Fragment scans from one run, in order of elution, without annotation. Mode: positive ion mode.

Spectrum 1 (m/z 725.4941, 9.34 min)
| m/z | RelativeIntensity % |
| --- | --- |
| 414.3049 | 10 |
| 427.3143 | 5 |
| 587.5288 | 7 |
| 669.4137 | 5 |
| 723.4946 | 6 |
| 725.4957 | 100 |

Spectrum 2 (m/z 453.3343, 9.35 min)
| m/z | RelativeIntensity % |
| --- | --- |
| 184.8882 | 5 |
| 187.0362 | 100 |
| 188.0394 | 11 |
| 205.0481 | 4 |
| 242.8442 | 4 |
| 450.2902 | 26 |
| 451.3031 | 6 |
| 453.3344 | 17 |

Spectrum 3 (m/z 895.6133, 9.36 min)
| m/z | RelativeIntensity % |
| --- | --- |
| 227.2006 | 3 |
| 228.2043 | 1 |
| 277.2130 | 1 |
| 883.5217 | 1 |
| 891.6388 | 1 |
| 892.6593 | 1 |
| 895.6102 | 100 |

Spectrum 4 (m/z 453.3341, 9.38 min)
| m/z | RelativeIntensity % |
| --- | --- |
| 184.8871 | 6 |
| 187.0362 | 100 |
| 188.0396 | 10 |
| 205.0453 | 3 |
| 450.2383 | 3 |
| 450.2912 | 31 |
| 451.2920 | 9 |
| 453.3332 | 7 |

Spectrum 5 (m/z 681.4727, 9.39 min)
| m/z | RelativeIntensity % |
| --- | --- |
| 109.1015 | 6 |
| 184.8876 | 6 |
| 284.8107 | 7 |
| 414.2938 | 6 |
| 538.5186 | 36 |
| 539.5258 | 18 |
| 623.4008 | 9 |
| 678.4407 | 9 |
| 679.4446 | 5 |
| 681.4727 | 100 |

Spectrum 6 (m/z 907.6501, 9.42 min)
| m/z | RelativeIntensity % |
| --- | --- |
| 309.2783 | 5 |
| 310.2811 | 3 |
| 905.6386 | 2 |
| 907.6500 | 100 |

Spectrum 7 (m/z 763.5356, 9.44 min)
| m/z | RelativeIntensity % |
| --- | --- |
| 184.0720 | 1 |
| 227.1990 | 1 |
| 228.2038 | 1 |
| 414.3003 | 1 |
| 763.5334 | 100 |

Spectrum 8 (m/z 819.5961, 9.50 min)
| m/z | RelativeIntensity % |
| --- | --- |
| 184.0704 | 3 |
| 308.3057 | 3 |
| 309.2784 | 2 |
| 817.5717 | 2 |
| 819.5959 | 100 |

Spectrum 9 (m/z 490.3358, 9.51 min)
| m/z | RelativeIntensity % |
| --- | --- |
| 184.8889 | 14 |
| 187.0357 | 15 |
| 208.0410 | 30 |
| 209.0496 | 9 |
| 253.0397 | 11 |
| 365.1656 | 13 |
| 472.3332 | 8 |
| 490.3305 | 100 |

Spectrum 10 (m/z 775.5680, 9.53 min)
| m/z | RelativeIntensity % |
| --- | --- |
| 719.4932 | 1 |
| 720.5370 | 1 |
| 775.5692 | 100 |

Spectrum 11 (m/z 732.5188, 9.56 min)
| m/z | RelativeIntensity % |
| --- | --- |
| 158.0815 | 1 |
| 201.1625 | 1 |
| 229.1580 | 1 |
| 268.3018 | 3 |
| 310.3208 | 2 |
| 321.2586 | 1 |
| 339.2668 | 3 |
| 412.2837 | 2 |
| 414.2994 | 8 |
| 415.3094 | 1 |
| 436.2809 | 2 |
| 452.2742 | 2 |
| 454.2871 | 2 |
| 716.5199 | 1 |
| 717.5256 | 2 |
| 729.4264 | 1 |
| 730.5242 | 6 |
| 732.5213 | 100 |

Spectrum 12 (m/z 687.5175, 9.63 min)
| m/z | RelativeIntensity % |
| --- | --- |
| 206.8936 | 4 |
| 216.9253 | 4 |
| 345.2103 | 4 |
| 625.4245 | 11 |
| 626.4360 | 6 |
| 684.5012 | 5 |
| 685.4024 | 7 |
| 685.4935 | 4 |
| 687.5164 | 100 |

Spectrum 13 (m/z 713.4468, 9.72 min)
| m/z | RelativeIntensity % |
| --- | --- |
| 149.1333 | 6 |
| 163.1445 | 3 |
| 175.1465 | 5 |
| 189.1617 | 3 |
| 201.1664 | 5 |
| 215.1792 | 9 |
| 321.2589 | 8 |
| 323.2793 | 3 |
| 339.2702 | 14 |
| 340.2699 | 6 |
| 341.2856 | 6 |
| 414.2993 | 51 |
| 415.3020 | 11 |
| 416.3185 | 13 |
| 417.3158 | 4 |
| 429.3300 | 7 |
| 710.5300 | 4 |
| 713.4442 | 100 |

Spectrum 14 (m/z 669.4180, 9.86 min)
| m/z | RelativeIntensity % |
| --- | --- |
| 669.4187 | 100 |

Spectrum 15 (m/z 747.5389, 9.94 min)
| m/z | RelativeIntensity % |
| --- | --- |
| 256.2348 | 3 |
| 342.7707 | 2 |
| 578.5123 | 2 |
| 699.4952 | 2 |
| 744.5026 | 3 |
| 745.5212 | 2 |
| 747.5428 | 100 |

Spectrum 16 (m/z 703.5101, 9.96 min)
| m/z | RelativeIntensity % |
| --- | --- |
| 133.0845 | 1 |
| 216.9237 | 2 |
| 223.0610 | 2 |
| 299.0624 | 2 |
| 355.0708 | 2 |
| 414.2957 | 2 |
| 670.4809 | 2 |
| 700.4883 | 2 |
| 701.4191 | 1 |
| 703.5122 | 100 |

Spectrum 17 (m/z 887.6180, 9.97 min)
| m/z | RelativeIntensity % |
| --- | --- |
| 269.2467 | 12 |
| 307.2602 | 4 |
| 308.2635 | 4 |
| 756.5206 | 7 |
| 887.6228 | 100 |

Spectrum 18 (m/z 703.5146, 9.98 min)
| m/z | RelativeIntensity % |
| --- | --- |
| 90.9751 | 3 |
| 216.9181 | 3 |
| 223.0601 | 3 |
| 355.0697 | 3 |
| 414.2971 | 4 |
| 427.2604 | 3 |
| 700.4948 | 10 |
| 701.4358 | 4 |
| 701.4818 | 5 |
| 701.7523 | 3 |
| 703.5123 | 100 |

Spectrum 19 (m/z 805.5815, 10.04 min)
| m/z | RelativeIntensity % |
| --- | --- |
| 689.5598 | 2 |
| 801.5070 | 2 |
| 801.5732 | 2 |
| 802.4999 | 11 |
| 802.5848 | 4 |
| 802.6497 | 1 |
| 803.5275 | 3 |
| 803.5872 | 1 |
| 805.5818 | 100 |

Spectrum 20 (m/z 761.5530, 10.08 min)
| m/z | RelativeIntensity % |
| --- | --- |
| 184.0720 | 1 |
| 269.2475 | 1 |
| 270.2503 | 2 |
| 464.2780 | 1 |
| 700.4980 | 1 |
| 757.4649 | 2 |
| 757.5082 | 1 |
| 758.4767 | 9 |
| 758.5321 | 12 |
| 759.4819 | 3 |
| 759.5329 | 5 |
| 761.5538 | 100 |

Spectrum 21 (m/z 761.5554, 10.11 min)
| m/z | RelativeIntensity % |
| --- | --- |
| 196.8607 | 2 |
| 206.8917 | 3 |
| 216.9227 | 3 |
| 254.8237 | 2 |
| 757.4655 | 3 |
| 757.5413 | 2 |
| 758.4763 | 26 |
| 759.4910 | 6 |
| 759.5410 | 5 |
| 761.5523 | 100 |

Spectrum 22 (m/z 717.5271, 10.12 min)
| m/z | RelativeIntensity % |
| --- | --- |
| 216.9210 | 1 |
| 237.0784 | 1 |
| 270.2484 | 1 |
| 339.2759 | 1 |
| 355.0700 | 1 |
| 713.4493 | 2 |
| 714.4496 | 23 |
| 715.4490 | 6 |
| 717.5278 | 100 |

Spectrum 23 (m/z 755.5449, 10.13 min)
| m/z | RelativeIntensity % |
| --- | --- |
| 208.8898 | 2 |
| 226.9453 | 2 |
| 269.2479 | 17 |
| 270.2476 | 2 |
| 699.4965 | 2 |
| 752.5175 | 3 |
| 755.5452 | 100 |

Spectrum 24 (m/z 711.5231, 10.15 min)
| m/z | RelativeIntensity % |
| --- | --- |
| 184.8881 | 2 |
| 215.1798 | 3 |
| 269.2455 | 7 |
| 309.2596 | 2 |
| 414.2994 | 7 |
| 436.2800 | 2 |
| 454.2884 | 7 |
| 708.1700 | 2 |
| 708.7404 | 10 |
| 709.1652 | 2 |
| 709.7449 | 11 |
| 711.5241 | 100 |

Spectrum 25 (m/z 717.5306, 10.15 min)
| m/z | RelativeIntensity % |
| --- | --- |
| 163.1487 | 3 |
| 175.1469 | 4 |
| 215.1789 | 3 |
| 216.9231 | 4 |
| 229.1629 | 3 |
| 256.8185 | 4 |
| 292.1926 | 3 |
| 323.2730 | 7 |
| 339.2636 | 6 |
| 341.2821 | 12 |
| 414.2981 | 12 |
| 415.3025 | 4 |
| 416.3121 | 24 |
| 417.3199 | 4 |
| 713.4362 | 5 |
| 714.4487 | 65 |
| 715.4506 | 22 |
| 717.5298 | 100 |

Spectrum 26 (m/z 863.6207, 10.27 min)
| m/z | RelativeIntensity % |
| --- | --- |
| 233.1878 | 1 |
| 278.2235 | 1 |
| 283.2626 | 2 |
| 284.2668 | 2 |
| 310.3191 | 1 |
| 732.5118 | 1 |
| 860.6563 | 1 |
| 861.6776 | 1 |
| 863.6224 | 100 |

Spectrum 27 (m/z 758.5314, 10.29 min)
| m/z | RelativeIntensity % |
| --- | --- |
| 198.8587 | 1 |
| 458.2505 | 1 |
| 476.2740 | 14 |
| 477.2829 | 3 |
| 592.5179 | 1 |
| 699.4955 | 4 |
| 700.4950 | 2 |
| 756.5549 | 1 |
| 758.5314 | 100 |

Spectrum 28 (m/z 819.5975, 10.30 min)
| m/z | RelativeIntensity % |
| --- | --- |
| 283.2632 | 2 |
| 284.2670 | 1 |
| 758.5319 | 3 |
| 759.5370 | 2 |
| 760.5386 | 1 |
| 816.4909 | 1 |
| 819.5956 | 100 |

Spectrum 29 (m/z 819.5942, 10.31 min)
| m/z | RelativeIntensity % |
| --- | --- |
| 283.2640 | 2 |
| 284.2660 | 1 |
| 758.5314 | 4 |
| 759.5351 | 2 |
| 760.5375 | 1 |
| 816.4808 | 1 |
| 816.6409 | 1 |
| 817.4781 | 1 |
| 819.5952 | 100 |

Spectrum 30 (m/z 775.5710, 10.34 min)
| m/z | RelativeIntensity % |
| --- | --- |
| 283.2612 | 1 |
| 284.2675 | 1 |
| 775.5688 | 100 |

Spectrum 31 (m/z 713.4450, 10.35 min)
| m/z | RelativeIntensity % |
| --- | --- |
| 158.0807 | 2 |
| 177.1267 | 2 |
| 177.1641 | 2 |
| 201.1632 | 2 |
| 211.1493 | 2 |
| 215.1802 | 3 |
| 229.1584 | 2 |
| 321.2593 | 3 |
| 322.2548 | 2 |
| 339.2664 | 9 |
| 340.2687 | 3 |
| 414.2997 | 35 |
| 415.3057 | 5 |
| 710.4628 | 2 |
| 710.5374 | 11 |
| 710.7449 | 2 |
| 711.5369 | 6 |
| 713.4457 | 100 |

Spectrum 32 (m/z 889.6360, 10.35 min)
| m/z | RelativeIntensity % |
| --- | --- |
| 309.2754 | 3 |
| 310.2790 | 3 |
| 758.5444 | 2 |
| 886.6967 | 1 |
| 889.6371 | 100 |

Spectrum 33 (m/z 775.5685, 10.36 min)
| m/z | RelativeIntensity % |
| --- | --- |
| 283.2613 | 1 |
| 355.0663 | 1 |
| 714.4511 | 1 |
| 775.5702 | 100 |

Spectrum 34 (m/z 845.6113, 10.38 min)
| m/z | RelativeIntensity % |
| --- | --- |
| 309.2781 | 2 |
| 310.2814 | 2 |
| 311.2856 | 1 |
| 677.5112 | 1 |
| 841.6574 | 1 |
| 842.6628 | 1 |
| 845.6110 | 100 |

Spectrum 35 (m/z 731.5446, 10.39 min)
| m/z | RelativeIntensity % |
| --- | --- |
| 283.2579 | 1 |
| 699.4921 | 1 |
| 731.5432 | 100 |

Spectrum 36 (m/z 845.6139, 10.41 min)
| m/z | RelativeIntensity % |
| --- | --- |
| 309.2791 | 2 |
| 310.2833 | 2 |
| 429.0751 | 1 |
| 677.5043 | 3 |
| 679.5178 | 2 |
| 680.5247 | 1 |
| 759.5425 | 1 |
| 841.6790 | 1 |
| 845.6117 | 100 |

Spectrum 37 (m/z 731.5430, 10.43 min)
| m/z | RelativeIntensity % |
| --- | --- |
| 216.9184 | 1 |
| 284.2588 | 1 |
| 669.4189 | 1 |
| 728.5488 | 1 |
| 729.3986 | 1 |
| 729.5882 | 1 |
| 731.5437 | 100 |

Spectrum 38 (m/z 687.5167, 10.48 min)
| m/z | RelativeIntensity % |
| --- | --- |
| 90.9764 | 1 |
| 216.9255 | 1 |
| 625.3944 | 1 |
| 629.4528 | 1 |
| 683.7204 | 1 |
| 684.7301 | 4 |
| 685.3860 | 3 |
| 685.4325 | 2 |
| 685.5429 | 1 |
| 687.5184 | 100 |

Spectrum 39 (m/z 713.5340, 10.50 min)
| m/z | RelativeIntensity % |
| --- | --- |
| 158.9622 | 1 |
| 216.9213 | 1 |
| 226.9505 | 1 |
| 309.2604 | 1 |
| 337.2488 | 1 |
| 355.0701 | 1 |
| 355.2587 | 1 |
| 430.2924 | 1 |
| 710.7414 | 1 |
| 713.5336 | 100 |

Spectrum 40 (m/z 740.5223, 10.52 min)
| m/z | RelativeIntensity % |
| --- | --- |
| 216.9215 | 4 |
| 436.2780 | 7 |
| 437.2889 | 4 |
| 460.2788 | 19 |
| 461.2789 | 4 |
| 474.3413 | 5 |
| 669.4172 | 5 |
| 683.5092 | 3 |
| 699.4902 | 5 |
| 701.4965 | 4 |
| 720.5518 | 7 |
| 737.5470 | 12 |
| 738.5627 | 48 |
| 740.5222 | 100 |

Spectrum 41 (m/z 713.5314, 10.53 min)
| m/z | RelativeIntensity % |
| --- | --- |
| 216.9273 | 1 |
| 675.4906 | 1 |
| 713.5328 | 100 |

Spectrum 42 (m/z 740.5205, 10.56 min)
| m/z | RelativeIntensity % |
| --- | --- |
| 140.0648 | 4 |
| 216.9226 | 5 |
| 297.2770 | 4 |
| 460.2776 | 13 |
| 461.2830 | 4 |
| 462.2980 | 4 |
| 474.3373 | 7 |
| 669.4189 | 4 |
| 701.5151 | 6 |
| 720.5540 | 5 |
| 738.4985 | 3 |
| 738.5664 | 17 |
| 740.5205 | 100 |

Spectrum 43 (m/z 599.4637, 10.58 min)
| m/z | RelativeIntensity % |
| --- | --- |
| 138.9065 | 2 |
| 184.8867 | 2 |
| 206.8935 | 2 |
| 214.2720 | 3 |
| 216.9235 | 2 |
| 597.3453 | 3 |
| 599.4638 | 100 |

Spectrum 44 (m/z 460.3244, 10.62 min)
| m/z | RelativeIntensity % |
| --- | --- |
| 158.9654 | 2 |
| 184.8863 | 2 |
| 194.0260 | 11 |
| 195.0341 | 8 |
| 457.3062 | 3 |
| 460.3245 | 100 |

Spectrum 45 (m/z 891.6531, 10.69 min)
| m/z | RelativeIntensity % |
| --- | --- |
| 216.9237 | 3 |
| 311.2941 | 4 |
| 889.5485 | 7 |
| 891.6537 | 100 |

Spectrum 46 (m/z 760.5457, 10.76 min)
| m/z | RelativeIntensity % |
| --- | --- |
| 216.9218 | 1 |
| 419.2538 | 1 |
| 476.2280 | 1 |
| 476.2750 | 9 |
| 477.2751 | 2 |
| 701.5052 | 5 |
| 702.5122 | 3 |
| 703.5206 | 1 |
| 757.4709 | 32 |
| 758.4744 | 15 |
| 760.5466 | 100 |

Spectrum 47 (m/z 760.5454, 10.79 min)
| m/z | RelativeIntensity % |
| --- | --- |
| 226.9513 | 3 |
| 476.2741 | 9 |
| 477.2812 | 3 |
| 701.5146 | 13 |
| 702.5101 | 6 |
| 757.2978 | 2 |
| 757.4703 | 73 |
| 758.4751 | 42 |
| 760.5451 | 100 |

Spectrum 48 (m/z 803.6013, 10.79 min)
| m/z | RelativeIntensity % |
| --- | --- |
| 226.9510 | 1 |
| 311.2938 | 1 |
| 313.2985 | 1 |
| 675.4965 | 2 |
| 676.4993 | 1 |
| 733.4496 | 1 |
| 801.4948 | 11 |
| 803.6013 | 100 |

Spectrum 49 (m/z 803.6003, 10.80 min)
| m/z | RelativeIntensity % |
| --- | --- |
| 312.2993 | 1 |
| 555.3723 | 1 |
| 675.4907 | 2 |
| 801.4975 | 15 |
| 803.6001 | 100 |

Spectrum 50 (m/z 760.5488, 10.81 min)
| m/z | RelativeIntensity % |
| --- | --- |
| 101.0708 | 5 |
| 226.9480 | 5 |
| 419.2507 | 4 |
| 476.2260 | 3 |
| 476.2782 | 8 |
| 477.2755 | 3 |
| 625.3976 | 3 |
| 701.5068 | 15 |
| 702.5100 | 13 |
| 703.5202 | 4 |
| 757.4702 | 95 |
| 758.4758 | 50 |
| 760.5477 | 100 |

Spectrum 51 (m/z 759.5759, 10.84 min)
| m/z | RelativeIntensity % |
| --- | --- |
| 101.0706 | 8 |
| 226.9490 | 1 |
| 419.2497 | 1 |
| 476.2758 | 1 |
| 701.5098 | 5 |
| 702.5059 | 2 |
| 703.5177 | 1 |
| 757.4686 | 29 |
| 759.5735 | 100 |

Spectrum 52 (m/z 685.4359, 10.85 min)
| m/z | RelativeIntensity % |
| --- | --- |
| 682.7198 | 1 |
| 685.4355 | 100 |

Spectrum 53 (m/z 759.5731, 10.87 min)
| m/z | RelativeIntensity % |
| --- | --- |
| 101.0706 | 28 |
| 476.2690 | 2 |
| 701.5107 | 7 |
| 702.4961 | 1 |
| 757.4703 | 71 |
| 759.5743 | 100 |

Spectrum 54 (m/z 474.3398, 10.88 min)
| m/z | RelativeIntensity % |
| --- | --- |
| 208.0430 | 19 |
| 209.0500 | 7 |
| 210.0549 | 1 |
| 211.0447 | 1 |
| 471.3362 | 1 |
| 472.3350 | 1 |
| 474.3393 | 100 |

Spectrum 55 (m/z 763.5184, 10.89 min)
| m/z | RelativeIntensity % |
| --- | --- |
| 101.0710 | 100 |
| 102.0735 | 11 |
| 216.9236 | 5 |
| 226.9530 | 9 |
| 274.8799 | 5 |
| 476.2789 | 9 |
| 477.2772 | 5 |
| 701.5043 | 7 |
| 702.5034 | 13 |
| 759.5714 | 27 |
| 760.4836 | 9 |
| 760.5728 | 97 |
| 761.4536 | 8 |
| 761.5773 | 40 |

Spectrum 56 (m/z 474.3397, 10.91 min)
| m/z | RelativeIntensity % |
| --- | --- |
| 208.0426 | 14 |
| 209.0496 | 7 |
| 210.0410 | 1 |
| 211.0434 | 1 |
| 471.3271 | 1 |
| 474.3396 | 100 |

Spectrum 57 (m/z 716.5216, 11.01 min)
| m/z | RelativeIntensity % |
| --- | --- |
| 216.9190 | 3 |
| 460.2795 | 16 |
| 461.2840 | 5 |
| 713.4450 | 100 |
| 714.4506 | 52 |
| 716.5236 | 69 |

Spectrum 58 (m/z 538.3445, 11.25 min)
| m/z | RelativeIntensity % |
| --- | --- |
| 281.2943 | 14 |
| 282.2796 | 100 |
| 283.2831 | 19 |
| 284.2842 | 3 |
| 299.3055 | 22 |
| 300.3063 | 5 |
| 538.3420 | 31 |

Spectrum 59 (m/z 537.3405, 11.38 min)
| m/z | RelativeIntensity % |
| --- | --- |
| 281.2950 | 9 |
| 282.2784 | 56 |
| 283.2819 | 12 |
| 299.3043 | 10 |
| 300.3090 | 3 |
| 537.3400 | 100 |

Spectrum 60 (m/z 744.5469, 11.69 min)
| m/z | RelativeIntensity % |
| --- | --- |
| 216.9267 | 2 |
| 226.9511 | 2 |
| 460.1629 | 2 |
| 460.2788 | 20 |
| 461.2828 | 6 |
| 581.3666 | 2 |
| 744.5506 | 100 |

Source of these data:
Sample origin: Homo sapiens
Instrument: maXis
Preparation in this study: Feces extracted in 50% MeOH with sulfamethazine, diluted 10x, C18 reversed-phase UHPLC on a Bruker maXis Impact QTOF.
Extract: 50% methanol
Clinical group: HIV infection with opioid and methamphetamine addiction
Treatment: with buffer
Method: C18 RP-UHPLC, Bruker maXis Impact
Material: feces
Dataset: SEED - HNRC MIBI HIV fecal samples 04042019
